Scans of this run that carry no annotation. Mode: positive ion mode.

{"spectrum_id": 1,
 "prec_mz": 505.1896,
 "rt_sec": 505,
 "mz": [81.0704, 121.1001, 147.0444, 148.0482, 149.0954, 163.0375, 305.1411],
 "intensity": [4, 3, 100, 11, 17, 3, 5]}

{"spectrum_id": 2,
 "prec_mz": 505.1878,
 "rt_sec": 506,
 "mz": [81.0715, 119.0493, 147.0440, 148.0480, 149.0963, 305.1378, 469.1803],
 "intensity": [3, 5, 100, 11, 14, 4, 3]}

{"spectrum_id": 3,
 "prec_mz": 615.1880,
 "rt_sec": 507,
 "mz": [81.0700, 121.1042, 149.0952, 150.0983, 167.1069, 287.0551, 288.0591, 293.1393, 311.1458, 329.1605],
 "intensity": [25, 8, 100, 12, 68, 91, 14, 16, 26, 26]}

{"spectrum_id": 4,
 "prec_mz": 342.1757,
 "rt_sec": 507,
 "mz": [119.0814, 131.0935, 173.1300, 175.1474, 176.1448, 199.1111, 201.1272, 219.1420, 247.1337, 265.1402],
 "intensity": [22, 10, 18, 100, 23, 11, 9, 12, 60, 11]}

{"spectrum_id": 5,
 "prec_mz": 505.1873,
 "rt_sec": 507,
 "mz": [81.0687, 147.0442, 148.0491, 149.0971, 177.0528, 305.1380, 321.0951],
 "intensity": [4, 100, 12, 16, 4, 3, 3]}

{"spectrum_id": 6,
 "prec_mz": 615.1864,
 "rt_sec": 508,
 "mz": [81.0692, 121.1029, 149.0956, 150.1025, 167.1068, 287.0551, 288.0564, 293.1420, 311.1472, 329.1602],
 "intensity": [27, 7, 80, 8, 44, 100, 19, 15, 18, 23]}

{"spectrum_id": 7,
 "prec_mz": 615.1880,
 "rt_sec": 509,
 "mz": [81.0691, 121.0996, 139.1102, 149.0966, 167.1074, 287.0552, 288.0568, 293.1381, 311.1459, 329.1594],
 "intensity": [22, 12, 8, 75, 48, 100, 16, 17, 16, 22]}

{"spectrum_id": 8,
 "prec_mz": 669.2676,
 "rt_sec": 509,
 "mz": [81.0697, 137.0610, 149.0955, 163.0769, 167.1070, 175.0759, 311.1383, 323.1291, 324.1323, 325.1404],
 "intensity": [25, 55, 100, 31, 38, 66, 26, 56, 16, 18]}

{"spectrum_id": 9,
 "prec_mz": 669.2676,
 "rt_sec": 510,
 "mz": [81.0690, 137.0591, 149.0968, 163.0770, 167.1079, 175.0756, 293.1409, 311.1360, 323.1283, 325.1390],
 "intensity": [27, 66, 100, 29, 40, 81, 15, 34, 76, 21]}

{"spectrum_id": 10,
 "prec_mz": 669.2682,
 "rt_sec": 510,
 "mz": [81.0704, 137.0602, 149.0963, 163.0753, 167.1060, 175.0754, 311.1430, 323.1324, 324.1297, 325.1389],
 "intensity": [22, 65, 100, 23, 46, 80, 31, 71, 19, 17]}

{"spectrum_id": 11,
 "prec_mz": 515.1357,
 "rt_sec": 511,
 "mz": [145.0297, 147.0430, 177.0551, 178.0584],
 "intensity": [7, 27, 100, 12]}

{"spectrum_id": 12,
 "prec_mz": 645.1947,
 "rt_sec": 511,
 "mz": [81.0694, 149.0952, 150.0997, 167.1065, 168.1106, 293.1360, 311.1460, 317.0669, 318.0719, 329.1584],
 "intensity": [36, 99, 12, 84, 13, 15, 35, 100, 19, 40]}

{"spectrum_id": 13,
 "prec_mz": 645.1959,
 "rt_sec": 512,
 "mz": [81.0700, 121.1027, 149.0955, 167.1068, 168.1116, 293.1395, 311.1500, 317.0662, 318.0660, 329.1623],
 "intensity": [28, 10, 85, 58, 8, 16, 26, 100, 17, 21]}

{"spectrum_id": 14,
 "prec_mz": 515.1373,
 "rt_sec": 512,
 "mz": [145.0276, 147.0449, 148.0464, 177.0546, 178.0578],
 "intensity": [7, 23, 5, 100, 16]}

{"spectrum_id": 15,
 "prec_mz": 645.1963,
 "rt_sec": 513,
 "mz": [81.0695, 121.1004, 149.0957, 150.1007, 167.1061, 293.1387, 311.1482, 317.0662, 318.0699, 329.1585],
 "intensity": [31, 13, 93, 9, 70, 20, 26, 100, 19, 32]}

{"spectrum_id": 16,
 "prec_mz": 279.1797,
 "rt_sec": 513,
 "mz": [93.0695, 105.0697, 107.0859, 109.1027, 117.0691, 121.1019, 135.1160, 145.1023, 159.1156, 201.1644],
 "intensity": [34, 42, 28, 35, 45, 51, 36, 100, 52, 48]}

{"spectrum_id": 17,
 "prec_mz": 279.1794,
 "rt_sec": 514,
 "mz": [81.0699, 93.0704, 105.0704, 107.0857, 117.0689, 121.1002, 131.0842, 145.1009, 159.1181, 201.1644],
 "intensity": [56, 45, 45, 58, 59, 61, 49, 100, 77, 84]}

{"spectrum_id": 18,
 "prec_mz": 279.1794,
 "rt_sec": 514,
 "mz": [81.0694, 105.0697, 107.0851, 109.0999, 119.0839, 121.1007, 135.1161, 145.1019, 159.1183, 201.1648],
 "intensity": [32, 36, 58, 34, 38, 47, 47, 100, 44, 56]}

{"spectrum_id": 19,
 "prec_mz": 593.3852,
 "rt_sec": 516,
 "mz": [109.0991, 131.0844, 145.1004, 201.1647, 202.1671, 219.1753, 261.1834, 262.1852, 279.1958, 280.1983],
 "intensity": [6, 9, 13, 100, 22, 49, 34, 8, 49, 10]}

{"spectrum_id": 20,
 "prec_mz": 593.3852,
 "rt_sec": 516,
 "mz": [145.1001, 177.0563, 201.1648, 202.1676, 219.1755, 237.1745, 261.1833, 262.1862, 279.1958, 280.2025],
 "intensity": [5, 5, 100, 15, 32, 4, 27, 4, 32, 8]}

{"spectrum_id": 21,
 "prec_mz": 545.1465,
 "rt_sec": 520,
 "mz": [145.0289, 177.0548, 178.0581],
 "intensity": [11, 100, 15]}

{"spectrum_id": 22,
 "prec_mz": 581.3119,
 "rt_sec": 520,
 "mz": [149.0961, 167.1062, 217.1596, 235.1693, 236.1718, 253.1804, 293.1382, 311.1496, 312.1528, 329.1595],
 "intensity": [100, 35, 12, 23, 9, 17, 9, 57, 13, 10]}

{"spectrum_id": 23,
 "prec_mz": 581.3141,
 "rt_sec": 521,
 "mz": [149.0967, 150.1007, 167.1068, 217.1566, 219.1753, 235.1707, 253.1793, 311.1486, 312.1544, 329.1653],
 "intensity": [100, 7, 30, 15, 7, 29, 19, 58, 14, 8]}

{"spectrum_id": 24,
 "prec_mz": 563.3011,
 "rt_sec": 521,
 "mz": [149.0976, 150.1013, 167.1078, 217.1617, 235.1656, 236.1714, 253.1780, 293.1370, 311.1483, 312.1473],
 "intensity": [100, 9, 13, 15, 14, 8, 14, 10, 37, 9]}

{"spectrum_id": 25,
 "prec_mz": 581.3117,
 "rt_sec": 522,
 "mz": [149.0961, 150.0993, 167.1075, 217.1592, 235.1685, 253.1785, 293.1399, 311.1492, 312.1504, 329.1624],
 "intensity": [100, 14, 29, 20, 37, 21, 10, 79, 14, 12]}

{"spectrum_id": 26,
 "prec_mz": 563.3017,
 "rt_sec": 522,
 "mz": [149.0957, 150.0983, 167.1060, 177.1279, 217.1579, 219.1714, 235.1679, 253.1781, 311.1490, 312.1553],
 "intensity": [100, 13, 17, 9, 11, 10, 20, 9, 55, 12]}

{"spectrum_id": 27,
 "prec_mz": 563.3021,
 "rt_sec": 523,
 "mz": [149.0965, 150.1015, 167.1084, 217.1614, 219.1722, 235.1662, 253.1776, 293.1391, 311.1503, 312.1503],
 "intensity": [100, 9, 16, 13, 9, 11, 12, 11, 32, 10]}

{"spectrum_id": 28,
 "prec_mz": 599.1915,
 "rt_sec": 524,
 "mz": [121.0990, 149.0988, 271.0601, 313.0709, 314.0743, 563.1988, 564.1968, 581.2014, 582.2100, 583.1938],
 "intensity": [8, 65, 8, 62, 14, 21, 10, 100, 40, 11]}

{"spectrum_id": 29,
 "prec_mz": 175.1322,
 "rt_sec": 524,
 "mz": [89.0377, 91.0546, 105.0691, 117.0339, 117.0701, 119.0852, 131.0842, 133.1000, 141.0710, 142.0771],
 "intensity": [19, 24, 64, 20, 22, 42, 21, 24, 32, 100]}

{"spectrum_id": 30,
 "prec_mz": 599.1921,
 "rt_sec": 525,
 "mz": [149.0968, 150.1041, 311.1453, 313.0708, 314.0720, 415.1011, 563.1949, 581.1948, 582.2044, 599.2003],
 "intensity": [77, 9, 11, 67, 17, 10, 15, 100, 41, 9]}

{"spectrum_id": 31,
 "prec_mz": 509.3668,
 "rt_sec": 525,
 "mz": [81.0700, 159.1123, 161.1293, 175.1478, 176.1536, 177.0792, 201.1621, 219.1746, 220.1809, 237.1850],
 "intensity": [7, 8, 6, 100, 12, 10, 24, 90, 11, 21]}

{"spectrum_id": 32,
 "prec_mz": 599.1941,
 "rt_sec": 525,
 "mz": [81.0660, 149.0969, 167.1063, 295.0531, 313.0720, 314.0767, 337.0717, 563.2050, 581.2039, 582.2093],
 "intensity": [6, 70, 6, 7, 72, 14, 9, 13, 100, 24]}

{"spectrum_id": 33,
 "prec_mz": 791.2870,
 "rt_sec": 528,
 "mz": [149.0975, 163.0393, 164.0422, 167.1064, 293.1402, 309.0919, 311.1502, 473.1861, 474.1801, 491.1927],
 "intensity": [14, 100, 12, 25, 18, 13, 8, 14, 7, 19]}

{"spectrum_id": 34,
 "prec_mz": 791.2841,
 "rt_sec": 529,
 "mz": [149.0981, 163.0388, 164.0429, 167.1069, 275.1270, 293.1464, 311.1535, 473.1815, 491.1958, 492.1925],
 "intensity": [16, 100, 12, 37, 7, 7, 6, 17, 24, 8]}

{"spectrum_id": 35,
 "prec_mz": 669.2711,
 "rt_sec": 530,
 "mz": [81.0704, 137.0587, 149.0962, 163.0739, 167.1089, 175.0749, 293.1460, 311.1456, 323.1277, 329.1609],
 "intensity": [15, 49, 94, 39, 33, 100, 12, 28, 68, 17]}

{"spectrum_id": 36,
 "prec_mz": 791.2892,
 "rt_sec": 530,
 "mz": [149.0976, 163.0396, 164.0437, 167.1053, 293.1385, 309.1014, 311.1514, 313.1626, 473.1788, 491.1892],
 "intensity": [16, 100, 8, 31, 11, 9, 7, 7, 18, 26]}

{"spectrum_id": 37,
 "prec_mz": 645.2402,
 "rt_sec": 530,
 "mz": [81.0701, 149.0959, 163.0391, 164.0416, 165.0490, 167.1070, 317.0645, 473.1795, 491.2036, 492.1915],
 "intensity": [5, 17, 100, 13, 4, 17, 4, 6, 11, 5]}

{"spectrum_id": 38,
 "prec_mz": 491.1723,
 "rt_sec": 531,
 "mz": [81.0680, 81.0906, 127.0757, 149.0600, 149.0963, 163.0414, 164.0390, 167.1023, 188.1118, 233.1563],
 "intensity": [17, 6, 6, 9, 43, 100, 18, 9, 7, 7]}

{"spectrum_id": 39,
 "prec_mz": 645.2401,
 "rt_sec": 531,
 "mz": [81.0707, 149.0975, 163.0389, 164.0425, 167.1061, 168.1093, 311.1548, 317.0675, 473.1820, 491.1883],
 "intensity": [7, 19, 100, 6, 24, 4, 6, 4, 6, 14]}

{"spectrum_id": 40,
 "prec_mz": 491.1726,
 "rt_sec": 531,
 "mz": [81.0688, 119.0978, 121.0994, 149.0657, 149.0964, 163.0367, 164.0420, 167.1127, 220.2287, 237.1766],
 "intensity": [16, 6, 6, 6, 60, 100, 13, 9, 7, 9]}

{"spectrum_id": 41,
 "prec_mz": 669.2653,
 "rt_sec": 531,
 "mz": [81.0687, 137.0629, 149.0969, 163.0741, 167.1084, 175.0755, 311.1301, 323.1259, 325.1386, 329.1540],
 "intensity": [21, 38, 100, 37, 34, 87, 27, 50, 19, 23]}

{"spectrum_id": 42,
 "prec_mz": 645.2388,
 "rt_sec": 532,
 "mz": [81.0699, 149.0966, 163.0391, 164.0417, 167.1076, 168.1124, 311.1506, 473.1776, 491.1876, 492.1978],
 "intensity": [6, 24, 100, 10, 23, 5, 7, 5, 13, 5]}

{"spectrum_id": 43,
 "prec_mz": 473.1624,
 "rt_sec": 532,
 "mz": [135.1231, 139.1167, 145.0390, 149.0936, 163.0387, 219.1787, 220.1788, 237.1859, 238.1878, 239.1830],
 "intensity": [4, 5, 4, 11, 26, 8, 4, 100, 24, 4]}

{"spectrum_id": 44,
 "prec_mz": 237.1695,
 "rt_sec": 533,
 "mz": [69.0334, 81.0688, 93.0697, 107.0854, 109.1012, 111.0798, 121.0992, 123.1180, 135.0816, 135.1166],
 "intensity": [100, 19, 87, 25, 50, 17, 14, 20, 28, 63]}

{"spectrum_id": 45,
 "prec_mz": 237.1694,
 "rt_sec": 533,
 "mz": [69.0339, 81.0696, 93.0701, 95.0855, 107.0864, 109.1003, 111.0810, 123.1175, 135.0808, 135.1166],
 "intensity": [91, 27, 100, 15, 37, 57, 30, 39, 37, 90]}

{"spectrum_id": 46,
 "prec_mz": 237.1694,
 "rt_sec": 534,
 "mz": [69.0334, 81.0699, 93.0701, 107.0848, 109.1014, 111.0810, 121.1007, 123.1166, 135.0804, 135.1172],
 "intensity": [100, 24, 89, 35, 53, 24, 16, 29, 45, 74]}

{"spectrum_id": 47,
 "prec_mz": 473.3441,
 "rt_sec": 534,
 "mz": [219.1733, 237.1855, 238.1884],
 "intensity": [10, 100, 16]}

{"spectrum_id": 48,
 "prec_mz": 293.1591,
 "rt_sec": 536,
 "mz": [107.0891, 109.0680, 119.0853, 135.0814, 145.1012, 173.0981, 173.1350, 175.1137, 187.1497, 215.1437],
 "intensity": [49, 49, 46, 58, 46, 53, 73, 52, 48, 100]}

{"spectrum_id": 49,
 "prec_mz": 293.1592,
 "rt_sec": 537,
 "mz": [107.0874, 109.0637, 121.1028, 133.1014, 145.1009, 173.0961, 173.1296, 175.1114, 187.1475, 215.1423],
 "intensity": [39, 54, 41, 40, 60, 59, 36, 43, 55, 100]}

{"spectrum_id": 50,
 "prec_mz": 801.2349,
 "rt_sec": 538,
 "mz": [163.0381, 164.0426, 177.0550, 178.0626, 303.0833, 307.0763, 323.1172, 461.1425, 501.1365, 647.1954],
 "intensity": [40, 5, 100, 10, 6, 4, 10, 11, 9, 4]}

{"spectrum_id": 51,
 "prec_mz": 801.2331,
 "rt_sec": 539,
 "mz": [163.0400, 177.0547, 178.0590, 303.0892, 323.1184, 461.1535, 501.1398, 501.1971, 502.1418, 647.1989],
 "intensity": [35, 100, 11, 5, 7, 11, 8, 4, 4, 6]}

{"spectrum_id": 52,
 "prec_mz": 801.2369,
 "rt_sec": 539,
 "mz": [137.0609, 163.0394, 177.0556, 178.0577, 303.0918, 309.0916, 323.1140, 461.1426, 501.1409, 647.1970],
 "intensity": [4, 34, 100, 14, 5, 5, 10, 14, 9, 6]}

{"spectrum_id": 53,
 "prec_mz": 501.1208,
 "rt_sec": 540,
 "mz": [109.0623, 117.0295, 119.0528, 135.0412, 151.1121, 163.0361, 177.0548, 178.0579, 233.1553, 293.1722],
 "intensity": [11, 7, 6, 6, 13, 25, 100, 16, 6, 8]}

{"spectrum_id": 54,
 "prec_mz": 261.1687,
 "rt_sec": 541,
 "mz": [67.0529, 81.0691, 105.0696, 109.1010, 117.0684, 131.0873, 133.1044, 145.1011, 159.1161, 201.1639],
 "intensity": [33, 36, 95, 83, 53, 37, 30, 100, 58, 69]}

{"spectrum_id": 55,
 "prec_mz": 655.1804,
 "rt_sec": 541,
 "mz": [163.0382, 164.0383, 177.0549, 178.0576, 339.1077, 501.1424, 502.1472],
 "intensity": [23, 3, 100, 14, 6, 4, 6]}

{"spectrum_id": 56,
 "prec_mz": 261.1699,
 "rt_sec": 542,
 "mz": [81.0694, 91.0546, 105.0691, 109.1016, 117.0713, 131.0860, 133.1009, 145.1012, 159.1177, 201.1640],
 "intensity": [36, 23, 88, 55, 33, 50, 22, 100, 41, 41]}

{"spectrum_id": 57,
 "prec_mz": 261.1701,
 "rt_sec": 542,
 "mz": [67.0545, 81.0697, 105.0703, 109.1024, 117.0688, 131.0865, 133.1018, 145.1032, 159.1171, 201.1629],
 "intensity": [28, 31, 63, 72, 48, 67, 20, 100, 53, 53]}

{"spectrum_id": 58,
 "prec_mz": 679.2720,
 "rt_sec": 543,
 "mz": [97.0296, 167.0336, 177.0548, 178.0651, 209.1545, 273.0706, 291.0863, 292.0935, 309.0973, 571.3114],
 "intensity": [23, 49, 59, 6, 8, 7, 100, 9, 32, 8]}

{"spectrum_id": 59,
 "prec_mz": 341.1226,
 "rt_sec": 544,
 "mz": [133.0669, 137.0591, 138.0615, 161.0623, 175.0775, 187.0775, 199.0781, 219.0823, 251.1066, 279.0998],
 "intensity": [11, 100, 11, 17, 20, 18, 15, 15, 35, 11]}

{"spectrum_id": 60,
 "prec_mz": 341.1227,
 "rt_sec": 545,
 "mz": [137.0600, 161.0607, 175.0743, 187.0782, 199.0728, 219.0792, 247.0715, 251.1075, 263.1055, 279.1012],
 "intensity": [100, 21, 31, 10, 10, 11, 11, 28, 10, 20]}

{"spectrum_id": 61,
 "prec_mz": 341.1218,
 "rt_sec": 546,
 "mz": [137.0594, 161.0584, 175.0749, 187.0751, 199.0777, 219.0782, 231.0816, 251.1085, 279.0981, 291.1017],
 "intensity": [100, 18, 25, 14, 10, 14, 9, 30, 18, 9]}

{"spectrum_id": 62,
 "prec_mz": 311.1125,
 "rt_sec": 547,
 "mz": [137.0610, 187.0788, 191.0839, 215.1352, 219.0771, 220.0896, 247.0773, 251.1051, 252.1093, 279.0983],
 "intensity": [71, 14, 42, 13, 43, 15, 23, 100, 16, 23]}

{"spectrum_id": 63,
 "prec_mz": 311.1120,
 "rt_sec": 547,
 "mz": [105.0680, 137.0582, 191.0897, 219.0825, 220.0892, 236.0839, 247.0799, 251.1060, 252.1068, 279.1025],
 "intensity": [18, 79, 17, 43, 19, 20, 17, 100, 16, 20]}

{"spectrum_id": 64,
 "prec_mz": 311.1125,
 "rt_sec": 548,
 "mz": [133.1024, 137.0592, 173.1310, 175.1153, 187.0728, 191.0880, 219.0795, 236.0789, 251.1086, 252.1054],
 "intensity": [20, 71, 22, 24, 29, 26, 70, 20, 100, 27]}

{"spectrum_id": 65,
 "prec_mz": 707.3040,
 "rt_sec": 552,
 "mz": [149.0954, 167.1076, 177.0560, 195.0668, 293.1469, 311.1481, 312.1549, 329.1607, 330.1660, 343.1630],
 "intensity": [100, 58, 49, 42, 18, 97, 17, 55, 14, 26]}

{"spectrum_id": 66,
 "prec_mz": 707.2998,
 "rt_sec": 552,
 "mz": [149.0977, 167.1058, 168.1081, 177.0563, 195.0650, 311.1506, 312.1556, 329.1568, 330.1695, 343.1536],
 "intensity": [78, 69, 14, 50, 28, 100, 21, 46, 13, 25]}

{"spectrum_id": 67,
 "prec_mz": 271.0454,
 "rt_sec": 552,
 "mz": [95.0842, 135.0826, 144.0968, 145.0264, 153.0197, 235.1944],
 "intensity": [40, 45, 42, 47, 100, 56]}

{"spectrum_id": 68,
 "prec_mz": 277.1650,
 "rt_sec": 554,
 "mz": [81.0719, 105.0710, 119.0906, 133.1044, 147.0801, 157.1010, 173.1333, 175.1466, 189.1641, 217.1551],
 "intensity": [18, 41, 23, 47, 32, 20, 21, 100, 17, 25]}

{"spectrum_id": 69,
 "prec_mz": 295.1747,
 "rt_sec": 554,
 "mz": [105.0719, 119.0858, 131.0862, 133.1013, 147.0812, 147.1161, 161.0957, 175.1487, 176.1522, 217.1584],
 "intensity": [56, 38, 17, 57, 39, 21, 42, 100, 20, 43]}

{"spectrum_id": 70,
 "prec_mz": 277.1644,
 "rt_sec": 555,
 "mz": [105.0709, 119.0846, 131.0850, 133.1006, 147.0805, 157.1009, 161.0953, 175.1483, 189.1631, 217.1597],
 "intensity": [38, 30, 22, 57, 46, 18, 23, 100, 20, 26]}

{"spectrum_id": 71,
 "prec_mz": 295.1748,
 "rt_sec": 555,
 "mz": [105.0718, 119.0856, 133.1012, 147.0804, 157.1025, 161.0962, 175.1145, 175.1477, 199.1482, 217.1589],
 "intensity": [32, 39, 52, 50, 21, 38, 25, 100, 24, 39]}

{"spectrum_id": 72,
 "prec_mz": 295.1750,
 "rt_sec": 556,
 "mz": [105.0707, 107.0843, 119.0856, 133.1014, 147.0802, 157.1005, 161.0957, 175.1153, 175.1482, 217.1577],
 "intensity": [37, 17, 32, 54, 60, 24, 35, 20, 100, 33]}

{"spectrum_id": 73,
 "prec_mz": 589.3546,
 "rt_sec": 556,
 "mz": [147.0778, 217.1579, 277.1806, 278.1841, 295.1891],
 "intensity": [3, 10, 100, 17, 11]}

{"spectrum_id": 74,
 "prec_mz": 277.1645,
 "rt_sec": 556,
 "mz": [91.0538, 105.0704, 119.0863, 131.0860, 133.1017, 147.0811, 157.1017, 161.0969, 175.1481, 217.1597],
 "intensity": [14, 38, 41, 15, 50, 46, 18, 23, 100, 20]}

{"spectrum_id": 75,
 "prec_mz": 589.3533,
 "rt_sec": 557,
 "mz": [217.1584, 277.1809, 278.1823, 295.1913],
 "intensity": [10, 100, 16, 10]}

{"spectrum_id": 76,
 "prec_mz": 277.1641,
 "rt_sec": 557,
 "mz": [105.0695, 119.0860, 131.0853, 133.1019, 147.0809, 147.1110, 157.1013, 161.0961, 175.1482, 217.1591],
 "intensity": [39, 34, 17, 50, 40, 15, 15, 22, 100, 24]}

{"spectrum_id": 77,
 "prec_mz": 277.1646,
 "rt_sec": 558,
 "mz": [105.0712, 107.0863, 119.0861, 133.1015, 147.0808, 147.1133, 161.0967, 175.1487, 176.1518, 217.1593],
 "intensity": [39, 14, 39, 49, 45, 16, 20, 100, 14, 26]}

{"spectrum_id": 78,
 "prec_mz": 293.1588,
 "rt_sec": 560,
 "mz": [105.0707, 119.0859, 131.0849, 133.1022, 147.0809, 161.0963, 173.1334, 175.1156, 175.1488, 217.1594],
 "intensity": [28, 30, 23, 52, 56, 38, 22, 22, 100, 37]}

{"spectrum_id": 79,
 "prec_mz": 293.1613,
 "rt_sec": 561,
 "mz": [105.0706, 119.0887, 133.1011, 147.0804, 147.1123, 157.1025, 161.0958, 175.1150, 175.1477, 217.1565],
 "intensity": [34, 28, 59, 59, 23, 22, 48, 24, 100, 52]}

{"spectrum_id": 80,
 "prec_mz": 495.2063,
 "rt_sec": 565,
 "mz": [81.0687, 149.0616, 149.0957, 150.0976, 167.0710, 167.1035, 168.0742, 293.1408, 311.1516, 329.1638],
 "intensity": [19, 66, 94, 10, 100, 52, 18, 16, 36, 25]}

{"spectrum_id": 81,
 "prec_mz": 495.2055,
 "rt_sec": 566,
 "mz": [81.0698, 149.0601, 149.0965, 150.0616, 167.0706, 167.1053, 293.1415, 311.1458, 311.2008, 329.1625],
 "intensity": [21, 63, 100, 12, 80, 47, 12, 28, 10, 24]}

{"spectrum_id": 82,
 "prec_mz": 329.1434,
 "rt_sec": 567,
 "mz": [69.0312, 81.0313, 81.0678, 93.0689, 97.0274, 111.0439, 121.0990, 149.0962, 150.1033, 167.1016],
 "intensity": [11, 9, 15, 22, 16, 10, 31, 100, 9, 8]}

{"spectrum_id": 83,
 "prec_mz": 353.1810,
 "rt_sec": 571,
 "mz": [131.0849, 135.0798, 157.1009, 159.0822, 173.0972, 191.1463, 197.1286, 215.1445, 216.1456, 233.1526],
 "intensity": [13, 28, 11, 11, 44, 14, 12, 100, 18, 27]}

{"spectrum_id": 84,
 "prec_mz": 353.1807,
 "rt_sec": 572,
 "mz": [107.0860, 135.0810, 159.0782, 173.0961, 187.1449, 191.1439, 197.1304, 215.1426, 216.1480, 233.1538],
 "intensity": [7, 23, 8, 28, 10, 12, 10, 100, 14, 12]}

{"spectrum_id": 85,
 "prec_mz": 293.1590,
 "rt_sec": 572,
 "mz": [107.0865, 135.0805, 145.0994, 159.0790, 161.0971, 173.0986, 173.1323, 175.1134, 187.1461, 215.1426],
 "intensity": [57, 41, 40, 35, 25, 67, 43, 32, 24, 100]}

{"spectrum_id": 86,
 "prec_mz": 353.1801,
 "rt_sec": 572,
 "mz": [135.0807, 145.1008, 159.0791, 161.0961, 173.0961, 174.1011, 197.1325, 215.1431, 216.1460, 233.1540],
 "intensity": [15, 10, 14, 11, 43, 9, 15, 100, 16, 18]}

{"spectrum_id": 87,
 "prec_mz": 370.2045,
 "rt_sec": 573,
 "mz": [135.0832, 159.0807, 173.0967, 191.1425, 197.1340, 215.1434, 216.1464, 233.1559, 234.1591, 293.1745],
 "intensity": [12, 6, 17, 4, 4, 100, 18, 15, 4, 9]}

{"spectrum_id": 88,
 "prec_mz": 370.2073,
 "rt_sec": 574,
 "mz": [135.0822, 149.0952, 159.0799, 173.0964, 175.1092, 191.1393, 215.1451, 216.1448, 233.1549, 293.1724],
 "intensity": [6, 5, 4, 17, 7, 5, 100, 18, 16, 5]}

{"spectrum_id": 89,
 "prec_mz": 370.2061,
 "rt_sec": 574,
 "mz": [135.0804, 161.0948, 173.0955, 174.1010, 187.1485, 191.1492, 215.1433, 216.1447, 233.1543, 293.1747],
 "intensity": [10, 7, 22, 5, 5, 6, 100, 18, 18, 6]}

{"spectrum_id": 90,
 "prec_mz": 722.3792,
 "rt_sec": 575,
 "mz": [167.1069, 177.0510, 215.1444, 233.1548, 275.1718, 293.1745, 294.1749, 353.1950, 354.2001, 370.2296],
 "intensity": [4, 4, 15, 4, 5, 83, 23, 100, 33, 17]}

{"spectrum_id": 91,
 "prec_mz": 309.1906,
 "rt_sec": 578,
 "mz": [107.0848, 119.0855, 121.0660, 133.1034, 135.0812, 147.0839, 161.0957, 175.1138, 175.1473, 177.1268],
 "intensity": [25, 31, 22, 37, 72, 17, 100, 23, 21, 32]}

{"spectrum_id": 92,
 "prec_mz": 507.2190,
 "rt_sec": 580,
 "mz": [137.0590, 149.0940, 161.0607, 162.0613, 177.0560, 259.0751, 291.1031, 292.1118, 323.1297, 324.1306],
 "intensity": [54, 11, 45, 10, 9, 9, 100, 34, 44, 22]}

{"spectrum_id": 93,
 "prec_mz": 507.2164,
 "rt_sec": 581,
 "mz": [137.0585, 138.0609, 149.1173, 161.0605, 199.0762, 259.0723, 291.0997, 292.1087, 323.1247, 324.1303],
 "intensity": [49, 10, 9, 44, 21, 13, 100, 13, 71, 13]}

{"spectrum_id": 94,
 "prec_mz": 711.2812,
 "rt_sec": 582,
 "mz": [81.0692, 137.0609, 149.0958, 161.0579, 167.1088, 291.1009, 293.1352, 311.1500, 323.1277, 324.1307],
 "intensity": [12, 16, 80, 17, 22, 40, 14, 23, 100, 27]}

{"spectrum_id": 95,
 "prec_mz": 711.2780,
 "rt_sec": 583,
 "mz": [81.0695, 137.0608, 149.0964, 167.1068, 291.1032, 293.1420, 311.1470, 323.1274, 324.1315, 329.1622],
 "intensity": [10, 10, 63, 12, 20, 12, 19, 100, 21, 12]}

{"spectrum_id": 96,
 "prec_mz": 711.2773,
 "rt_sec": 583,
 "mz": [81.0690, 137.0639, 149.0949, 161.0619, 167.1078, 291.1004, 293.1459, 311.1483, 323.1278, 324.1319],
 "intensity": [16, 13, 84, 12, 22, 35, 11, 22, 100, 29]}

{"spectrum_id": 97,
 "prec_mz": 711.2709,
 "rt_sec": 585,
 "mz": [137.0584, 149.0968, 150.0990, 161.0609, 167.1088, 291.0969, 293.1391, 311.1544, 323.1268, 324.1378],
 "intensity": [16, 100, 15, 18, 20, 40, 14, 8, 93, 14]}

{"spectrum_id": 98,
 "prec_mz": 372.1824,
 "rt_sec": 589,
 "mz": [121.1031, 123.1180, 147.1151, 175.1099, 189.1272, 199.1084, 217.1223, 218.1284, 233.1523, 235.1299],
 "intensity": [9, 100, 10, 8, 15, 8, 23, 8, 9, 25]}

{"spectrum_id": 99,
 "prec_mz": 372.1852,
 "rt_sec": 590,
 "mz": [81.0709, 113.0229, 121.0985, 123.1163, 124.1234, 132.0923, 217.1218, 233.1556, 234.1500, 235.1365],
 "intensity": [6, 8, 20, 100, 13, 7, 13, 13, 11, 21]}

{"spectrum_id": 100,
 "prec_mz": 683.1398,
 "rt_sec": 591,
 "mz": [163.0312, 177.0570, 260.0666, 291.0874, 317.0616, 331.0806, 332.0959, 335.0802, 353.0850, 354.0876],
 "intensity": [8, 24, 100, 11, 11, 49, 12, 26, 84, 12]}

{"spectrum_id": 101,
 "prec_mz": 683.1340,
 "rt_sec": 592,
 "mz": [177.0529, 260.0659, 261.0757, 289.0769, 291.0877, 331.0769, 332.0856, 335.0805, 353.0854, 354.0927],
 "intensity": [21, 93, 23, 10, 11, 66, 12, 31, 100, 18]}

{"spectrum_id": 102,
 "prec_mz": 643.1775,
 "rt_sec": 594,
 "mz": [149.0994, 161.0989, 261.1177, 279.1231, 301.0714, 302.0739, 307.1162, 308.1267, 325.1313, 343.1513],
 "intensity": [27, 8, 36, 8, 100, 18, 45, 7, 14, 52]}

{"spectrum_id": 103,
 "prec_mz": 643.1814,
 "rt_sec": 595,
 "mz": [147.0820, 149.1002, 261.1112, 301.0692, 302.0711, 307.1178, 308.1122, 325.1344, 343.1396, 344.1410],
 "intensity": [8, 7, 43, 100, 14, 41, 10, 18, 34, 10]}

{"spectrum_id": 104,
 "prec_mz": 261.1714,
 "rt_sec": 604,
 "mz": [67.0526, 81.0701, 105.0700, 109.0996, 117.0698, 131.0841, 133.0996, 145.1021, 159.1135, 201.1638],
 "intensity": [21, 28, 73, 52, 44, 56, 18, 100, 41, 36]}

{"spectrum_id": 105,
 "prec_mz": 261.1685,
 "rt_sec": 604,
 "mz": [67.0536, 105.0691, 109.1000, 117.0702, 119.0865, 131.0859, 133.1011, 145.1016, 159.1162, 201.1644],
 "intensity": [22, 70, 77, 64, 24, 33, 25, 100, 47, 45]}

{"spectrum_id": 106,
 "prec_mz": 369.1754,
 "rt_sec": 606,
 "mz": [135.0795, 143.0833, 145.1010, 187.1463, 189.1259, 197.1339, 204.1500, 215.1425, 216.1496, 217.1490],
 "intensity": [11, 8, 9, 9, 16, 18, 9, 100, 54, 14]}

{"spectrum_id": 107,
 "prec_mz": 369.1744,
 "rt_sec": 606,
 "mz": [121.0986, 147.0817, 173.0953, 189.1300, 197.1344, 201.1277, 215.1425, 216.1491, 217.1509, 233.1567],
 "intensity": [7, 8, 7, 16, 8, 7, 100, 43, 14, 9]}

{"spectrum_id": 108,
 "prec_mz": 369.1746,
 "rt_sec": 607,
 "mz": [119.0833, 161.0928, 173.0950, 189.1291, 197.1308, 204.1502, 215.1434, 216.1493, 232.1465, 233.1552],
 "intensity": [8, 6, 7, 15, 11, 7, 100, 43, 6, 10]}

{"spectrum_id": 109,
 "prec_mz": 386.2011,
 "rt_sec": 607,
 "mz": [189.1252, 214.1347, 215.1434, 216.1490, 217.1537, 232.1466, 233.1543, 249.1559, 276.1694, 309.1699],
 "intensity": [11, 4, 100, 30, 5, 10, 7, 5, 4, 6]}

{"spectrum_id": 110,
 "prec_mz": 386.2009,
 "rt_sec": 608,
 "mz": [189.1274, 204.1478, 215.1424, 216.1506, 217.1596, 232.1454, 233.1550, 249.1440, 276.1646, 309.1756],
 "intensity": [10, 6, 100, 38, 5, 9, 10, 6, 7, 5]}

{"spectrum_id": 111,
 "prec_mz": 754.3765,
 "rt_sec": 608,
 "mz": [215.1440, 249.1500, 275.1757, 309.1681, 310.1771, 311.1718, 369.1914, 370.1954, 371.2021, 386.2141],
 "intensity": [18, 4, 5, 100, 20, 3, 87, 22, 4, 26]}

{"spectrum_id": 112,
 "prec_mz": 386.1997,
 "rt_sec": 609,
 "mz": [135.0768, 161.0973, 189.1262, 204.1486, 215.1421, 216.1483, 232.1449, 233.1574, 249.1430, 309.1636],
 "intensity": [8, 5, 13, 6, 100, 35, 5, 6, 7, 5]}

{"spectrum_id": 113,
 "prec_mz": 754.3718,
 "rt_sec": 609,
 "mz": [215.1449, 216.1442, 249.1521, 309.1681, 310.1723, 369.1920, 370.1916, 386.2220, 387.2145],
 "intensity": [9, 3, 7, 100, 14, 80, 12, 20, 3]}

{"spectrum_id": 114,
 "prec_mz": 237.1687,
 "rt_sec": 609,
 "mz": [109.1004, 111.0831, 147.1198, 161.0982, 163.1111, 189.1277, 204.1513, 205.1502, 219.1736, 220.1775],
 "intensity": [15, 31, 16, 16, 19, 22, 52, 14, 100, 14]}

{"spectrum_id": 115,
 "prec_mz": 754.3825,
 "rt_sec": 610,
 "mz": [215.1393, 216.1479, 249.1411, 309.1710, 310.1750, 311.1689, 369.1955, 370.1888, 386.2195, 387.2357],
 "intensity": [15, 6, 7, 100, 18, 9, 86, 37, 32, 8]}

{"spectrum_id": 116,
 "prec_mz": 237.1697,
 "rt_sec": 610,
 "mz": [97.0658, 111.0816, 135.0773, 147.1167, 163.1116, 189.1263, 204.1518, 205.1521, 219.1742, 220.1775],
 "intensity": [22, 48, 16, 19, 22, 35, 75, 15, 100, 16]}

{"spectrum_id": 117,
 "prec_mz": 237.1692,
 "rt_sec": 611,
 "mz": [97.0644, 105.0705, 111.0814, 135.0799, 147.1165, 163.1117, 189.1274, 204.1507, 219.1744, 220.1779],
 "intensity": [17, 10, 45, 19, 12, 17, 24, 56, 100, 18]}

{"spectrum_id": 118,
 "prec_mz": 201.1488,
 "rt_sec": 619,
 "mz": [81.0712, 91.0530, 93.0696, 105.0703, 117.0718, 119.0872, 129.0712, 131.0881, 145.1004, 159.1172],
 "intensity": [19, 34, 23, 100, 24, 42, 16, 56, 82, 21]}

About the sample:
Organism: Eremophila scoparia
Instrument: micrOTOF-Q II
Sample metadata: setting: eremean; phylogenetic clade: h3; material: leaf extract
Data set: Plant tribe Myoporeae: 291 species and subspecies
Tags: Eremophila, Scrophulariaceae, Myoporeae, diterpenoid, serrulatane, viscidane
